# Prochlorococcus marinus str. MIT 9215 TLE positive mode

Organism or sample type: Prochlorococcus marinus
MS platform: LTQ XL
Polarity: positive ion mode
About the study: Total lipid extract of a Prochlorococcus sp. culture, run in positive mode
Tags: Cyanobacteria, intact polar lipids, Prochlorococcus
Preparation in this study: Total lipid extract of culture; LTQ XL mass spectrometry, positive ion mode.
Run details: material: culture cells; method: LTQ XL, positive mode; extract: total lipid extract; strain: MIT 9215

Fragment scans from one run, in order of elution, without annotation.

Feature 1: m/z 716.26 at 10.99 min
# Ion m/z	Rel. Int.
283.2901	142
285.1698	999
309.2464	470
311.2889	85
518.4999	261
519.4684	370
535.5551	139
536.5250	486
537.4053	431
681.4951	89

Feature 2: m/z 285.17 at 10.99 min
# Ion m/z	Rel. Int.
80.9950	308
94.9676	709
97.0614	148
103.1139	140
109.0174	650
123.1096	436
137.0320	379
192.9594	148
211.0069	393
229.2538	999

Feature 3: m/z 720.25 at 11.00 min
# Ion m/z	Rel. Int.
285.2288	999
286.3486	453
311.3066	648
312.3649	354
467.3197	391
469.3027	490
493.3162	331
522.5146	329
539.2488	956
540.3240	930

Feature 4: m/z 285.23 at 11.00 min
# Ion m/z	Rel. Int.
80.9555	369
94.9956	613
97.0317	272
103.0522	147
109.0606	407
111.0267	154
123.0811	355
137.0938	230
211.1335	447
229.2413	999

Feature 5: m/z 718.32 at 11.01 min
# Ion m/z	Rel. Int.
285.2354	999
286.3292	226
309.2623	113
310.2679	102
311.2708	552
520.5579	148
521.5624	275
537.1512	86
538.2192	411
539.1835	643

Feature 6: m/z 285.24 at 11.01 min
# Ion m/z	Rel. Int.
80.9861	251
94.9487	524
97.0229	230
103.0325	139
108.9223	384
111.0551	222
123.0406	357
137.0909	272
211.0663	476
229.2295	999

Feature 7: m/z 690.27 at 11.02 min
# Ion m/z	Rel. Int.
281.2422	68
283.2489	639
285.2294	999
286.2326	110
492.4863	94
493.4296	358
510.0413	498
511.1149	904
654.4286	40
672.7583	69

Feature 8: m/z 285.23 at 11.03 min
# Ion m/z	Rel. Int.
81.0314	524
94.9372	999
96.9145	312
108.9998	751
111.0268	233
123.0456	581
137.0782	412
210.0181	215
211.1450	746
230.2180	215

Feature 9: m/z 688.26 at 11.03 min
# Ion m/z	Rel. Int.
281.2932	291
283.2144	700
285.2648	598
490.4562	130
491.4606	455
507.7432	125
508.5161	354
509.2819	999
653.5604	91
670.2514	97

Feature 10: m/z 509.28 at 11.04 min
# Ion m/z	Rel. Int.
151.0047	64
209.1941	97
281.2791	188
285.2110	250
416.4679	214
417.4594	314
434.2871	71
435.3320	74
490.4350	555
491.5114	999

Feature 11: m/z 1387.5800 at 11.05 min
# Ion m/z	Rel. Int.
469.3811	39
517.3722	35
688.6519	34
712.7689	41
713.7519	39
721.5828	61
722.6008	145
723.5439	999
724.5139	207
1370.4705	33

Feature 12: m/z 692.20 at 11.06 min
# Ion m/z	Rel. Int.
283.1879	497
284.1842	354
285.2282	864
286.2408	601
467.2787	490
469.3292	231
494.5626	329
511.2805	692
512.1710	999
673.8144	172

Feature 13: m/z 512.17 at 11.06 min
# Ion m/z	Rel. Int.
192.2009	75
211.2665	72
212.1133	88
227.2147	46
283.2892	723
284.3280	984
285.2647	667
286.2856	571
493.4693	379
494.5725	999

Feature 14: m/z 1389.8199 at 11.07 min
# Ion m/z	Rel. Int.
493.3139	467
691.4172	804
715.2648	487
716.1863	534
717.4009	999
719.6250	850
723.5021	595
724.5838	633
725.6749	854
969.6771	395

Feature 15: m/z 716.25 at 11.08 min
# Ion m/z	Rel. Int.
283.1760	169
285.2675	999
309.2528	501
311.2758	120
517.5063	123
518.5126	402
519.4766	358
535.3787	253
536.4174	661
537.3676	516

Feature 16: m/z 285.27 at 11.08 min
# Ion m/z	Rel. Int.
80.9711	172
95.0380	614
97.0361	208
109.0464	525
111.0717	263
123.0733	322
137.1304	297
151.0713	100
211.0577	457
229.2319	999

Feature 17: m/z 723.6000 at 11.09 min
# Ion m/z	Rel. Int.
469.2612	999
470.2780	275
494.3334	52
495.3612	332
496.4016	84

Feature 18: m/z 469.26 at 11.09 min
# Ion m/z	Rel. Int.
185.0847	872
186.1994	87
203.1182	324
241.1461	883
243.0766	999
243.9152	73
259.0913	68
306.3427	63
413.4018	121
414.2627	60

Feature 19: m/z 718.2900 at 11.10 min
# Ion m/z	Rel. Int.
285.2100	999
286.2543	229
309.2421	184
311.2870	398
519.4655	95
520.4944	159
521.4803	204
537.2449	221
538.1755	229
539.0514	632

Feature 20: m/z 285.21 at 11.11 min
# Ion m/z	Rel. Int.
94.9639	629
97.0151	185
108.9762	537
111.0175	275
123.0320	396
137.0226	340
211.1464	447
212.2007	153
229.2325	999
230.2262	215

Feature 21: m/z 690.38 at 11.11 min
# Ion m/z	Rel. Int.
283.2426	464
285.2711	734
286.2531	53
467.3594	34
492.4824	60
493.4958	218
509.2131	49
510.8350	999
655.6002	35
672.9139	62

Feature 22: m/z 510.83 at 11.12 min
# Ion m/z	Rel. Int.
191.0090	89
209.1653	116
211.2194	160
229.2619	288
283.3099	999
284.3107	295
285.2784	980
286.2974	127
492.4564	959
493.5847	879

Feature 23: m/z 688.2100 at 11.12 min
# Ion m/z	Rel. Int.
281.2702	410
283.2006	733
285.2698	625
490.4913	374
491.4659	446
507.4703	310
508.4631	698
509.3316	999
669.3236	169
670.4312	150

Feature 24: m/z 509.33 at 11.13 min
# Ion m/z	Rel. Int.
281.3428	100
283.2884	305
284.2151	88
285.2096	264
416.3121	207
417.4873	252
434.4442	106
435.3965	95
490.3806	512
491.4851	999

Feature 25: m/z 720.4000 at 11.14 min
# Ion m/z	Rel. Int.
285.2266	446
286.2541	308
311.2783	268
312.2659	245
467.3041	231
469.3533	369
493.3068	240
522.4394	204
539.9516	999
701.8237	71

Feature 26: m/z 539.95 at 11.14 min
# Ion m/z	Rel. Int.
211.1273	218
229.2812	148
237.2984	91
255.1583	229
285.2863	610
286.1934	429
311.2445	976
312.2935	451
521.7551	362
522.5624	999

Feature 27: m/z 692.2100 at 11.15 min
# Ion m/z	Rel. Int.
283.1962	336
284.2580	262
285.2191	630
286.3119	501
465.3547	111
467.2769	398
469.2788	164
494.4828	287
511.1089	302
512.0510	999

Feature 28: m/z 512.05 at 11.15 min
# Ion m/z	Rel. Int.
191.1142	80
209.0325	133
227.2577	102
229.1886	115
283.2910	805
284.2579	438
285.2755	686
286.2734	355
493.5042	209
494.4425	999

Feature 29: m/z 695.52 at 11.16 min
# Ion m/z	Rel. Int.
467.2806	388
468.3205	123
469.3312	999
470.3428	238

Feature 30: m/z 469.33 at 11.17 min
# Ion m/z	Rel. Int.
185.0102	887
185.8277	83
203.1664	250
241.0920	776
242.1162	122
243.1569	999
244.1214	220
259.0642	130
260.2119	77
365.2198	102
